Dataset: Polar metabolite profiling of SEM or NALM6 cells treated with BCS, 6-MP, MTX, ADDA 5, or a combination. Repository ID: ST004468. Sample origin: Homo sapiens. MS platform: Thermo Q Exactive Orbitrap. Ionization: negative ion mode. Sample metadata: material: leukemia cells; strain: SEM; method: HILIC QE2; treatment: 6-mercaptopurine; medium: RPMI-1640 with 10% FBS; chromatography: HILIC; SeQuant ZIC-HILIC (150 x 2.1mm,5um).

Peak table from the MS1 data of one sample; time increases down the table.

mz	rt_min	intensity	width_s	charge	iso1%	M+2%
461.908	3.52	8.7e5	32	-	-	-
186.005	3.52	7.7e5	17	-	-	-
183.984	3.52	5.3e5	29	-	-	-
191.021	3.52	4.4e5	31	-	-	-
309.073	3.52	2.3e5	17	-	-	-
877.870	3.52	2.1e5	12	-	-	-
172.015	3.52	1.7e5	9	-	-	-
444.098	3.52	1.6e5	6	-	-	-
167.011	3.52	1.6e5	16	-	-	-
187.965	3.52	1.3e5	6	-	-	-
584.909	3.54	1.4e5	13	-	-	-
123.058	3.54	1.7e6	9	-	-	-
275.987	3.54	9.0e5	29	-	-	-
184.953	3.54	3.1e5	15	-	-	-
140.013	3.54	3.0e5	19	-	-	-
414.920	3.54	2.6e5	33	-	-	-
185.021	3.54	2.0e5	13	-	-	-
888.856	3.54	1.9e5	7	-	-	-
129.094	3.54	1.5e5	6	-	-	-
179.992	3.54	1.4e5	12	-	-	-
426.985	3.56	1.4e5	10	-	-	-
154.016	3.57	6.1e5	38	-	-	-
886.858	3.57	4.5e5	17	-	-	-
552.935	3.57	3.7e5	13	-	-	-
153.989	3.57	3.6e5	6	-	-	-
106.997	3.57	3.5e5	19	-	-	-
182.976	3.57	2.0e5	23	-	-	-
908.840	3.57	1.9e5	12	-	-	-
370.930	3.57	1.4e5	12	-	-	-
175.026	3.59	1.4e6	25	1	10	-
414.938	3.59	4.2e5	16	-	-	-
184.970	3.59	3.6e5	10	-	-	-
169.015	3.59	3.2e5	10	-	-	-
87.045	3.59	2.8e5	20	-	-	-
168.068	3.59	2.2e5	15	-	-	-
878.866	3.59	2.0e5	9	-	-	-
113.026	3.59	1.8e5	47	-	-	-
152.940	3.59	1.3e5	6	-	-	-
854.887	3.62	1.5e6	22	-	-	-
426.914	3.62	9.7e5	27	1	14	-
260.923	3.62	6.1e5	31	-	-	-
147.031	3.62	3.2e5	72	-	-	-
246.990	3.62	2.9e5	21	-	-	-
301.995	3.62	2.3e5	3	-	-	-
404.930	3.62	2.3e5	19	-	-	-
286.057	3.62	2.0e5	12	-	-	-
154.982	3.62	2.0e5	17	-	-	-
140.990	3.62	1.9e5	9	-	-	-
137.980	3.62	1.5e5	6	-	-	-
448.920	3.63	3.0e5	23	-	-	-
324.976	3.63	1.4e5	22	-	-	-
321.985	3.64	1.5e6	36	-	-	-
268.046	3.64	9.5e5	16	-	-	-
876.868	3.64	5.5e5	15	-	-	-
367.981	3.64	4.7e5	26	-	-	-
462.900	3.64	3.6e5	35	-	-	-
183.042	3.64	3.5e5	16	-	-	-
153.960	3.64	2.4e5	23	-	-	-
426.882	3.64	1.7e5	6	-	-	-
169.009	3.64	1.5e5	7	-	-	-
444.098	3.64	1.4e5	3	-	-	-
193.034	3.64	1.3e5	7	-	-	-
211.073	3.66	1.3e6	22	-	-	-
87.009	3.66	8.7e5	14	-	-	-
855.889	3.66	6.1e5	16	-	-	-
184.970	3.66	4.7e5	7	-	-	-
368.975	3.66	4.4e5	23	-	-	-
157.963	3.66	3.0e5	22	-	-	-
143.960	3.66	2.1e5	12	-	-	-
154.913	3.66	1.7e5	9	-	-	-
188.954	3.66	1.6e5	7	-	-	-
95.980	3.66	1.5e5	12	-	-	-
427.910	3.68	1.8e5	13	-	-	-
141.956	3.69	8.4e5	26	-	-	-
111.058	3.69	7.5e5	16	-	-	-
144.960	3.69	7.2e5	19	-	-	-
127.005	3.69	6.2e5	16	-	-	-
216.934	3.69	5.3e5	32	-	-	-
76.970	3.69	5.0e5	215	-	-	-
153.989	3.69	4.5e5	7	-	-	-
80.980	3.69	4.3e5	15	-	-	-
106.737	3.69	3.7e5	20	-	-	-
151.991	3.69	3.6e5	12	-	-	-
371.110	3.69	3.0e5	10	-	-	-
75.009	3.69	2.7e5	6	-	-	-
105.023	3.69	2.2e5	15	-	-	-
431.932	3.69	2.0e5	13	-	-	-
427.970	3.69	1.9e5	15	-	-	-
426.890	3.71	1.8e5	13	-	-	-
520.964	3.71	1.9e6	14	1	22	17
184.953	3.71	5.9e5	7	-	-	-
856.884	3.71	4.4e5	19	-	-	-
93.046	3.71	3.7e5	7	-	-	-
185.028	3.71	3.3e5	13	-	-	-
172.955	3.71	3.3e5	9	-	-	-
153.040	3.71	3.0e5	12	-	-	-
296.956	3.71	2.8e5	4	-	-	-
230.963	3.71	2.6e5	9	-	-	-
169.063	3.71	2.5e5	6	-	-	-
166.052	3.71	2.4e5	17	-	-	-
